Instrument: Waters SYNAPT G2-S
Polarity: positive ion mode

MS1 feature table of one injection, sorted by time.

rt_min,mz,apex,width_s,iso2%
23.69,362.356,4.7e2,14,-
23.69,113.005,3.9e2,5,-
23.69,503.031,3.8e2,7,-
23.69,515.511,6.8e2,4,-
23.72,521.965,4.5e2,4,-
23.72,1059.239,4.2e2,3,-
23.72,951.248,4.1e2,8,-
23.75,523.959,4.0e2,2,-
23.75,802.209,3.8e2,7,-
23.75,800.221,4.4e2,5,-
23.76,1131.273,5.0e2,2,-
23.76,338.038,4.1e2,14,-
23.78,115.020,5.7e2,10,-
23.79,837.199,3.6e2,10,-
23.79,1024.267,8.5e2,3,-
23.79,1023.270,7.0e2,5,-
23.81,710.174,6.0e2,12,-
23.85,182.187,3.9e2,2,-
23.86,442.159,5.2e2,15,-
23.86,448.035,5.0e2,5,-
23.86,1132.262,4.7e2,13,-
23.86,800.201,4.4e2,10,-
23.86,1098.271,8.1e2,6,-
23.86,253.025,5.7e2,9,-
23.86,950.252,5.2e2,3,-
23.86,733.959,3.6e2,8,-
23.87,242.277,8.0e2,2,-
23.88,1025.250,6.8e2,7,-
23.89,801.207,6.9e2,20,-
23.89,1099.271,7.1e2,9,-
23.89,463.091,3.7e2,4,-
23.92,951.247,4.6e2,5,-
23.93,1172.284,7.3e2,19,-
23.93,1098.261,6.3e2,4,-
23.93,763.182,4.3e2,16,-
23.93,751.196,4.1e2,7,-
23.95,1057.259,5.8e2,6,-
23.95,308.983,4.3e2,7,-
23.95,1026.259,3.9e2,13,-
23.95,337.086,3.7e2,8,-
23.98,689.167,4.3e2,6,-
23.99,362.357,6.4e2,5,-
23.99,837.197,4.7e2,4,-
24.00,984.229,7.7e2,10,-
24.00,909.203,6.6e2,1,-
24.00,468.960,4.4e2,12,-
24.01,252.028,6.8e2,3,-
24.01,253.024,5.2e2,9,-
24.01,1170.303,5.0e2,3,-
24.01,415.020,4.4e2,12,-
24.01,258.270,3.8e2,9,-
24.03,836.198,7.8e2,7,-
24.03,802.208,4.6e2,11,-
24.04,1131.259,8.1e2,8,-
24.04,539.142,6.0e2,4,-
24.04,1057.233,5.3e2,8,-
24.04,517.968,4.8e2,8,-
24.04,152.115,3.7e2,7,-
24.07,446.036,8.0e2,30,-
24.07,1173.283,4.6e2,21,-
24.07,237.020,4.0e2,6,-
24.10,836.205,8.0e2,6,-
24.12,799.220,5.3e2,7,-
24.13,877.233,4.5e2,4,-
24.13,1025.265,4.4e2,5,-
24.16,1098.260,5.9e2,3,-
24.16,949.258,4.0e2,5,-
24.16,1025.254,6.4e2,17,-
24.16,762.191,6.2e2,4,-
24.17,521.962,5.0e2,31,-
24.17,1173.286,5.3e2,3,-
24.17,466.961,4.1e2,8,-
24.20,705.099,4.6e2,7,-
24.21,877.222,5.2e2,20,-
24.21,252.027,4.6e2,4,-
24.21,910.222,4.1e2,12,-
24.22,355.055,5.9e2,3,-
24.22,265.042,5.8e2,10,-
24.22,237.056,5.2e2,5,-
24.23,242.277,6.4e2,10,-
24.23,273.009,4.4e2,3,-
24.23,391.037,4.2e2,17,-
24.23,182.184,4.2e2,4,-
24.23,689.169,4.1e2,24,-
24.24,985.235,3.8e2,6,-
24.27,129.034,5.8e2,11,-
24.27,1099.259,5.5e2,6,-
24.27,263.097,5.2e2,10,-
24.27,802.212,4.9e2,11,-
24.27,517.968,3.9e2,8,-
24.34,763.182,3.9e2,8,-
24.34,688.176,6.6e2,8,-
24.37,1058.249,7.6e2,16,-
24.39,550.604,7.0e2,24,-
24.39,237.018,5.5e2,3,-
24.39,763.188,5.1e2,4,-
24.40,984.232,6.9e2,1,-
24.40,281.042,5.8e2,10,-
24.40,751.199,5.0e2,4,-
24.40,252.030,5.9e2,3,-
24.40,539.140,5.1e2,7,-
24.41,710.175,4.1e2,4,-
24.41,1059.238,3.6e2,1,-
24.41,349.101,4.5e2,7,-
24.43,466.963,4.6e2,6,-
24.43,800.198,3.6e2,7,-
24.44,1025.245,5.6e2,4,-
24.44,519.116,4.3e2,4,-
24.44,1098.282,4.1e2,5,-
24.47,517.967,5.9e2,7,-
24.47,876.213,5.1e2,4,-
24.47,237.058,4.2e2,8,-
24.47,1170.294,7.0e2,5,-
24.48,242.276,6.9e2,5,-
24.48,464.968,5.0e2,2,-
24.48,614.163,3.8e2,5,-
24.48,252.029,5.3e2,7,-
24.48,1129.249,6.8e2,4,-
24.48,141.034,6.0e2,11,-
24.48,212.089,3.7e2,9,-
24.49,161.041,6.1e2,10,-
24.49,1171.272,5.2e2,8,-
24.49,362.355,4.5e2,7,-
24.49,800.221,3.9e2,6,-
24.50,1173.284,4.3e2,23,-
24.51,1058.252,5.2e2,4,-
24.51,240.224,4.9e2,3,-
24.51,252.033,4.2e2,6,-
24.55,801.200,4.7e2,8,-
24.56,499.036,7.1e2,12,-
24.56,1025.267,5.0e2,4,-
24.57,463.087,5.1e2,10,-
24.57,237.053,6.8e2,6,-
24.59,836.201,7.2e2,7,-
24.59,497.041,4.3e2,11,-
24.62,487.481,4.4e2,7,-
24.64,252.027,6.1e2,4,-
24.64,876.236,5.9e2,5,-
24.65,689.168,4.3e2,5,-
24.65,237.058,4.1e2,2,-
24.65,877.216,3.9e2,2,-
24.65,466.966,3.8e2,9,-
24.65,279.085,3.6e2,3,-
24.65,538.133,4.6e2,4,-
24.65,911.207,3.8e2,8,-
24.68,501.033,7.4e2,2,-
24.68,237.054,6.8e2,3,-
24.68,355.057,6.1e2,7,-
24.68,1057.261,6.9e2,4,-
24.68,258.271,4.5e2,19,-
24.68,268.291,4.0e2,10,-
24.71,983.213,3.7e2,3,-
24.72,241.265,4.5e2,2,-
24.72,710.170,3.8e2,7,-
24.72,217.044,3.7e2,6,-
24.74,326.368,5.0e2,12,-
24.74,520.115,4.1e2,2,-
24.75,983.249,3.8e2,8,-
24.75,952.239,3.7e2,25,-
24.76,1132.272,4.3e2,11,-
24.81,265.043,6.0e2,5,-
24.82,497.035,6.6e2,3,-
24.83,877.234,4.3e2,10,-
24.85,237.016,4.5e2,9,-
24.86,984.226,7.7e2,13,-
24.89,308.983,4.6e2,6,-
24.89,447.115,4.5e2,2,-
24.89,336.091,5.3e2,7,-
24.90,237.058,3.9e2,2,-
24.90,355.061,3.8e2,2,-
24.91,1099.271,7.1e2,2,-
24.91,1128.277,5.8e2,2,-
24.92,613.146,7.7e2,4,-
24.92,877.230,5.1e2,3,-
24.96,191.067,5.4e2,3,-
24.96,909.225,8.3e2,5,-
